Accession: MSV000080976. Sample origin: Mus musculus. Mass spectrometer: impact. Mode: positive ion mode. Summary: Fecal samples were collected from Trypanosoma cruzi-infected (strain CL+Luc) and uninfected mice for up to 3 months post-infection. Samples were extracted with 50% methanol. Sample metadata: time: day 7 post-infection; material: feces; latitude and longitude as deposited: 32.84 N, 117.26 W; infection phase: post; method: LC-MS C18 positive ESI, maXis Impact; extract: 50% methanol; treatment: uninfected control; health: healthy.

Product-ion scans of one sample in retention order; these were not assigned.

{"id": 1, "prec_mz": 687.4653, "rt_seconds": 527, "ms2": [[87.052, 40], [89.066, 36], [99.087, 23], [115.082, 61], [117.097, 90], [133.093, 69], [166.097, 27], [175.139, 77], [177.118, 33], [186.131, 22], [331.216, 27], [389.255, 58], [447.293, 51], [448.292, 29], [505.333, 33], [563.378, 36], [565.367, 28], [621.413, 23], [629.424, 52], [629.755, 100], [630.091, 32], [680.436, 44], [683.431, 24], [684.436, 41], [684.979, 26], [685.222, 29], [685.418, 36], [685.453, 44]]}

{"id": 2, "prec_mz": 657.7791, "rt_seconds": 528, "ms2": [[87.051, 29], [89.067, 36], [99.086, 45], [115.083, 40], [117.096, 100], [133.092, 77], [144.083, 33], [157.129, 39], [173.101, 33], [175.137, 72], [177.116, 44], [233.178, 34], [331.211, 28], [389.252, 51], [405.247, 34], [447.295, 57], [449.267, 29], [505.330, 32], [563.373, 37], [579.364, 28], [593.384, 31], [595.366, 26], [600.407, 34], [621.416, 36], [637.414, 44], [654.758, 66], [655.100, 64], [655.432, 66]]}

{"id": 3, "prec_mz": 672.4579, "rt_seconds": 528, "ms2": [[89.067, 6], [99.086, 6], [115.081, 5], [117.097, 14], [133.091, 9], [144.083, 7], [157.127, 7], [175.138, 13], [177.116, 4], [233.178, 6], [255.160, 4], [313.200, 5], [389.253, 10], [447.292, 6], [449.278, 4], [477.292, 4], [505.330, 6], [563.379, 5], [593.874, 4], [615.086, 4], [621.415, 4], [651.421, 4], [665.418, 4], [667.435, 4], [669.100, 4], [669.442, 20], [669.951, 16], [670.456, 100]]}

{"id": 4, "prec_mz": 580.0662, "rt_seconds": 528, "ms2": [[87.049, 53], [115.083, 29], [117.097, 75], [133.092, 32], [175.138, 79], [177.117, 36], [233.179, 25], [299.143, 52], [305.158, 25], [313.198, 52], [319.141, 24], [331.209, 37], [363.203, 26], [371.244, 29], [389.253, 100], [390.256, 31], [421.238, 33], [429.281, 22], [447.294, 94], [454.287, 46], [479.279, 25], [505.338, 70], [537.323, 25], [576.708, 28], [577.357, 24], [578.375, 23]]}

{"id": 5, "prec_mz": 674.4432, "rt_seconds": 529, "ms2": [[99.088, 7], [115.083, 5], [117.096, 13], [133.092, 8], [144.084, 4], [157.127, 5], [175.138, 12], [177.117, 5], [233.180, 7], [371.240, 4], [389.253, 10], [419.262, 4], [447.294, 8], [505.336, 7], [506.309, 4], [535.340, 4], [563.377, 6], [564.354, 4], [621.420, 5], [670.461, 6], [670.959, 38], [671.460, 26], [671.750, 6], [671.962, 10], [672.089, 4], [672.412, 7], [672.743, 5], [674.442, 100]]}

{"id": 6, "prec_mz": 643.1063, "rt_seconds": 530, "ms2": [[81.038, 28], [87.050, 26], [89.066, 20], [99.086, 34], [117.097, 100], [133.092, 49], [157.129, 35], [175.139, 71], [177.115, 24], [233.178, 18], [313.203, 20], [331.215, 18], [377.217, 18], [380.250, 16], [389.248, 46], [391.231, 19], [445.274, 16], [447.297, 35], [463.290, 18], [477.301, 25], [505.336, 32], [609.391, 18], [621.400, 18], [623.402, 24], [639.403, 17], [640.083, 47], [640.422, 74], [640.756, 39]]}

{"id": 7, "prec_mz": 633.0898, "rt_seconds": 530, "ms2": [[87.051, 6], [99.087, 10], [115.082, 7], [117.096, 20], [133.091, 11], [157.128, 13], [175.138, 17], [177.120, 8], [233.178, 6], [313.202, 7], [331.210, 6], [371.250, 5], [389.254, 14], [391.233, 6], [407.190, 9], [418.244, 7], [447.296, 16], [505.335, 16], [563.384, 10], [581.333, 5], [621.416, 7], [622.426, 5], [629.730, 8], [630.083, 100], [630.415, 87], [630.753, 68], [631.084, 27], [631.412, 18]]}

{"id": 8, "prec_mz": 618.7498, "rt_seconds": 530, "ms2": [[87.050, 32], [89.067, 20], [99.086, 25], [103.046, 34], [115.083, 33], [117.097, 94], [133.091, 63], [157.129, 32], [175.138, 78], [313.202, 35], [331.214, 31], [363.165, 31], [371.243, 29], [389.252, 62], [447.295, 57], [448.292, 20], [479.248, 23], [483.297, 31], [505.333, 48], [512.311, 20], [537.281, 24], [541.328, 19], [563.380, 37], [595.330, 31], [596.069, 23], [615.400, 80], [615.735, 100], [616.075, 68]]}

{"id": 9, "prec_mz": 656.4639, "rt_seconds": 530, "ms2": [[87.051, 30], [89.068, 21], [99.087, 31], [103.046, 16], [115.082, 27], [117.097, 100], [133.092, 43], [144.084, 30], [157.126, 35], [166.096, 18], [175.138, 51], [177.115, 26], [233.179, 33], [313.199, 21], [371.242, 19], [389.255, 47], [393.211, 17], [433.277, 21], [447.295, 64], [505.335, 34], [539.310, 21], [563.377, 44], [597.352, 23], [621.423, 22], [653.396, 30], [654.089, 31], [654.424, 30], [654.762, 37]]}

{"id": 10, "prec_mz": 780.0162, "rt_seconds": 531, "ms2": [[99.089, 4], [103.045, 2], [115.082, 3], [117.097, 11], [157.111, 4], [157.127, 6], [175.139, 5], [186.128, 6], [215.154, 3], [233.178, 4], [313.205, 3], [331.209, 2], [375.201, 2], [389.251, 5], [433.243, 3], [438.295, 3], [447.294, 6], [491.288, 5], [496.332, 2], [505.334, 4], [563.378, 3], [607.367, 3], [621.419, 2], [665.410, 3], [679.456, 3], [723.437, 2], [778.492, 3], [780.018, 100]]}

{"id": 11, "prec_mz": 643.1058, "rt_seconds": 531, "ms2": [[87.052, 23], [99.087, 37], [115.081, 42], [117.097, 100], [133.092, 63], [157.128, 41], [175.137, 60], [176.143, 20], [177.118, 31], [233.179, 30], [331.212, 20], [377.214, 25], [389.252, 58], [433.275, 30], [447.296, 85], [491.314, 31], [495.279, 20], [505.340, 51], [549.358, 22], [563.378, 44], [578.369, 21], [609.384, 25], [621.419, 24], [639.398, 27], [640.082, 59], [640.416, 51], [640.748, 21], [641.435, 27]]}

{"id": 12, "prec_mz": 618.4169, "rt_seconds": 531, "ms2": [[89.064, 9], [99.087, 9], [103.046, 9], [115.080, 11], [117.097, 24], [131.076, 8], [133.092, 7], [157.109, 14], [175.137, 28], [186.130, 10], [233.177, 7], [313.203, 16], [331.216, 12], [363.168, 11], [371.243, 14], [389.252, 22], [421.215, 8], [425.247, 8], [447.295, 26], [505.335, 21], [506.341, 8], [563.382, 10], [595.333, 9], [615.408, 85], [615.741, 100], [616.078, 87], [616.400, 22], [616.747, 14]]}

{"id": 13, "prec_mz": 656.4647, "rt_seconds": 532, "ms2": [[87.052, 24], [89.067, 32], [115.080, 32], [117.097, 88], [133.090, 48], [175.137, 75], [177.117, 42], [233.179, 40], [255.159, 24], [313.201, 30], [331.216, 27], [389.253, 53], [426.258, 31], [447.294, 66], [455.271, 25], [481.262, 38], [484.297, 26], [505.335, 52], [513.316, 32], [539.307, 29], [542.338, 29], [563.375, 67], [621.425, 35], [630.412, 33], [653.066, 30], [654.089, 57], [654.424, 100], [654.759, 64]]}

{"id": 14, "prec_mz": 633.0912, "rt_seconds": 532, "ms2": [[99.086, 3], [103.046, 4], [115.081, 3], [117.097, 8], [133.092, 5], [175.138, 8], [177.118, 4], [233.179, 4], [313.202, 3], [331.207, 2], [349.186, 2], [389.254, 10], [407.194, 5], [447.295, 10], [448.299, 2], [465.232, 2], [505.337, 6], [563.379, 5], [581.315, 3], [621.403, 3], [629.400, 2], [629.732, 7], [629.987, 2], [630.082, 88], [630.416, 100], [630.753, 67], [631.082, 28], [631.419, 9]]}

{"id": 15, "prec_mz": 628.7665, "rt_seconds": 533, "ms2": [[89.067, 49], [99.087, 21], [115.081, 25], [117.097, 100], [133.093, 38], [144.082, 27], [157.126, 41], [166.096, 23], [175.138, 35], [177.117, 24], [233.181, 25], [313.203, 33], [331.211, 23], [371.243, 23], [389.253, 71], [393.212, 26], [407.186, 22], [447.294, 43], [505.338, 62], [556.351, 20], [563.379, 54], [567.342, 19], [593.386, 26], [609.384, 20], [621.409, 25], [625.388, 33], [625.743, 49], [626.408, 25]]}

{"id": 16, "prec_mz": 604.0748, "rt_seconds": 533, "ms2": [[81.039, 11], [99.087, 17], [103.044, 19], [115.081, 17], [117.097, 49], [157.110, 15], [175.139, 28], [186.130, 14], [233.177, 15], [313.201, 14], [331.210, 13], [351.230, 11], [377.182, 18], [389.253, 41], [390.260, 15], [403.237, 12], [429.279, 12], [432.264, 11], [435.221, 15], [447.296, 51], [493.268, 16], [503.320, 11], [505.338, 33], [563.377, 17], [600.736, 65], [601.067, 100], [601.401, 41], [601.736, 19]]}

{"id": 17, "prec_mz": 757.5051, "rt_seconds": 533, "ms2": [[87.053, 2], [99.088, 3], [117.061, 3], [117.098, 10], [157.110, 3], [157.128, 5], [175.138, 7], [186.129, 3], [215.148, 2], [233.179, 4], [331.214, 2], [389.222, 4], [389.250, 6], [438.292, 2], [447.264, 3], [447.300, 4], [505.295, 2], [505.334, 5], [563.341, 3], [563.377, 4], [621.375, 3], [621.415, 3], [679.433, 3], [737.485, 3], [737.818, 2], [738.158, 2], [738.480, 2], [757.503, 100]]}

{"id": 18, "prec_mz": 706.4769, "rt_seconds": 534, "ms2": [[87.052, 11], [89.067, 19], [99.087, 19], [117.097, 43], [133.092, 35], [144.081, 12], [157.128, 19], [166.095, 11], [175.137, 27], [177.118, 27], [233.179, 11], [389.247, 15], [393.213, 13], [447.285, 13], [461.278, 10], [523.315, 9], [565.369, 11], [609.383, 10], [621.418, 11], [670.459, 26], [670.965, 20], [681.441, 10], [695.461, 11], [703.111, 10], [703.456, 19], [703.798, 22], [704.128, 24], [706.468, 100]]}

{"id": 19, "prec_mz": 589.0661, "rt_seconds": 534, "ms2": [[87.052, 37], [103.048, 29], [117.097, 99], [157.109, 24], [157.127, 25], [175.140, 48], [233.174, 30], [275.113, 33], [299.143, 100], [300.145, 59], [313.203, 55], [331.213, 40], [333.152, 33], [371.245, 36], [380.246, 26], [389.257, 58], [429.273, 25], [439.763, 25], [447.297, 80], [448.298, 29], [449.238, 38], [505.335, 53], [563.376, 62], [565.324, 48], [585.712, 29], [586.051, 75], [586.378, 51], [586.712, 40]]}

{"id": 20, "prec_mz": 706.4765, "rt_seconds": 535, "ms2": [[87.052, 19], [89.066, 16], [99.087, 19], [115.081, 22], [117.097, 42], [133.091, 36], [144.083, 16], [151.090, 11], [157.127, 16], [175.139, 25], [177.117, 25], [233.178, 14], [389.243, 10], [447.290, 18], [493.306, 11], [623.405, 11], [637.421, 11], [648.768, 19], [649.105, 14], [667.433, 14], [669.409, 11], [670.459, 19], [681.447, 13], [699.436, 10], [703.456, 22], [703.796, 17], [704.123, 12], [706.470, 100]]}

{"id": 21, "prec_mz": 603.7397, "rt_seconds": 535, "ms2": [[81.040, 4], [87.051, 6], [99.086, 4], [115.082, 5], [117.097, 21], [133.092, 9], [175.139, 15], [186.130, 5], [233.182, 8], [349.186, 5], [377.180, 8], [389.252, 13], [407.225, 5], [429.287, 5], [432.262, 6], [435.259, 4], [447.291, 18], [461.274, 6], [505.335, 10], [551.307, 6], [563.377, 9], [581.356, 5], [600.390, 5], [600.732, 100], [601.065, 88], [601.401, 70], [601.731, 24]]}

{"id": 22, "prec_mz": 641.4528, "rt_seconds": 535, "ms2": [[87.050, 13], [99.087, 9], [115.082, 12], [117.097, 36], [133.092, 20], [157.124, 12], [175.138, 27], [177.118, 13], [233.178, 10], [313.207, 10], [331.216, 11], [389.255, 23], [433.269, 14], [437.243, 14], [447.299, 29], [487.326, 8], [495.285, 11], [505.338, 29], [549.353, 13], [563.375, 18], [578.362, 10], [611.367, 12], [615.748, 14], [616.078, 8], [621.417, 16], [639.052, 9], [639.415, 100], [639.748, 79]]}

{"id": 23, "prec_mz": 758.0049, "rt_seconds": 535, "ms2": [[87.051, 3], [99.088, 4], [115.081, 4], [117.060, 3], [117.097, 13], [157.127, 5], [175.139, 11], [186.130, 4], [215.149, 3], [233.176, 6], [331.211, 3], [380.247, 3], [389.221, 3], [389.253, 6], [409.275, 3], [438.293, 4], [447.293, 10], [505.300, 4], [505.338, 7], [506.344, 3], [554.377, 3], [563.373, 6], [621.411, 3], [679.452, 5], [737.496, 4], [755.458, 3], [756.491, 4], [758.005, 100]]}

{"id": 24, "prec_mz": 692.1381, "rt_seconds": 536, "ms2": [[87.051, 42], [89.067, 26], [99.087, 38], [115.081, 26], [117.097, 100], [133.092, 86], [144.083, 25], [157.129, 46], [166.095, 22], [175.138, 73], [177.117, 46], [233.179, 50], [349.186, 24], [389.251, 33], [407.230, 24], [447.295, 58], [477.306, 22], [505.333, 36], [563.377, 50], [565.363, 22], [579.376, 23], [621.418, 36], [634.428, 22], [679.464, 23], [684.757, 25], [688.778, 40], [689.119, 50], [689.451, 47]]}

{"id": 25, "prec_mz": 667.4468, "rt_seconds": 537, "ms2": [[81.039, 11], [87.051, 17], [103.044, 12], [117.097, 42], [133.093, 28], [157.127, 13], [175.138, 35], [177.117, 17], [233.179, 18], [389.257, 18], [433.273, 12], [447.262, 12], [447.295, 33], [449.270, 11], [505.338, 22], [563.378, 17], [621.412, 11], [623.392, 12], [644.757, 14], [645.095, 20], [645.423, 16], [663.750, 14], [664.102, 84], [664.437, 100], [664.773, 52], [665.114, 18], [665.428, 19], [665.754, 12]]}

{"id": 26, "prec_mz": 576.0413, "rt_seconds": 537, "ms2": [[99.087, 6], [103.048, 4], [117.096, 6], [157.107, 4], [175.139, 11], [186.133, 4], [233.181, 4], [289.127, 4], [313.200, 9], [331.210, 7], [347.173, 4], [359.204, 4], [371.237, 4], [389.253, 13], [405.209, 4], [429.282, 4], [445.282, 4], [446.766, 4], [447.295, 20], [504.314, 5], [505.341, 11], [533.346, 5], [537.318, 4], [563.382, 4], [565.344, 4], [573.367, 4], [574.385, 10], [576.041, 100]]}

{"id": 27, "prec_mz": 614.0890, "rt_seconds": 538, "ms2": [[89.066, 21], [99.087, 19], [115.081, 20], [117.097, 100], [133.091, 44], [144.084, 18], [157.128, 18], [175.137, 49], [177.117, 25], [233.178, 24], [313.204, 30], [331.211, 47], [349.186, 25], [371.241, 23], [388.235, 17], [389.248, 66], [407.226, 25], [447.294, 81], [465.266, 22], [505.334, 57], [523.315, 26], [563.370, 33], [581.352, 29], [610.733, 22], [611.063, 25], [611.393, 44], [611.895, 40], [612.398, 19]]}

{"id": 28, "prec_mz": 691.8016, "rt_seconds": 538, "ms2": [[87.051, 22], [89.066, 35], [99.086, 22], [115.082, 41], [117.097, 100], [133.092, 48], [144.079, 20], [157.128, 33], [175.137, 91], [177.118, 28], [188.108, 26], [233.179, 35], [313.204, 22], [389.253, 54], [447.293, 47], [491.313, 22], [505.336, 37], [563.376, 34], [565.357, 21], [621.414, 20], [625.381, 19], [634.089, 29], [653.413, 20], [679.458, 22], [681.446, 21], [688.781, 47], [689.111, 33], [689.452, 30]]}

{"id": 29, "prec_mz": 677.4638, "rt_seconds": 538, "ms2": [[87.050, 24], [89.066, 53], [99.087, 34], [115.082, 39], [117.097, 75], [133.092, 71], [157.127, 36], [166.095, 25], [175.139, 76], [177.119, 31], [233.181, 30], [377.217, 26], [403.249, 38], [405.247, 25], [447.291, 37], [449.273, 24], [463.288, 30], [521.328, 25], [535.346, 25], [563.374, 25], [579.365, 29], [609.378, 27], [623.391, 27], [653.409, 34], [674.108, 53], [674.443, 100], [674.770, 50], [675.101, 42]]}

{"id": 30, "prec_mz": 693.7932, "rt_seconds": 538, "ms2": [[89.067, 6], [99.088, 8], [115.081, 7], [117.097, 14], [133.091, 14], [157.127, 10], [175.138, 11], [177.119, 7], [233.178, 6], [313.199, 4], [389.254, 10], [419.261, 4], [447.295, 9], [505.338, 11], [535.338, 5], [563.382, 7], [564.356, 4], [593.378, 4], [621.416, 6], [634.427, 4], [653.421, 4], [667.426, 4], [690.767, 4], [691.097, 7], [691.457, 4], [691.755, 8], [692.091, 6], [693.791, 100]]}
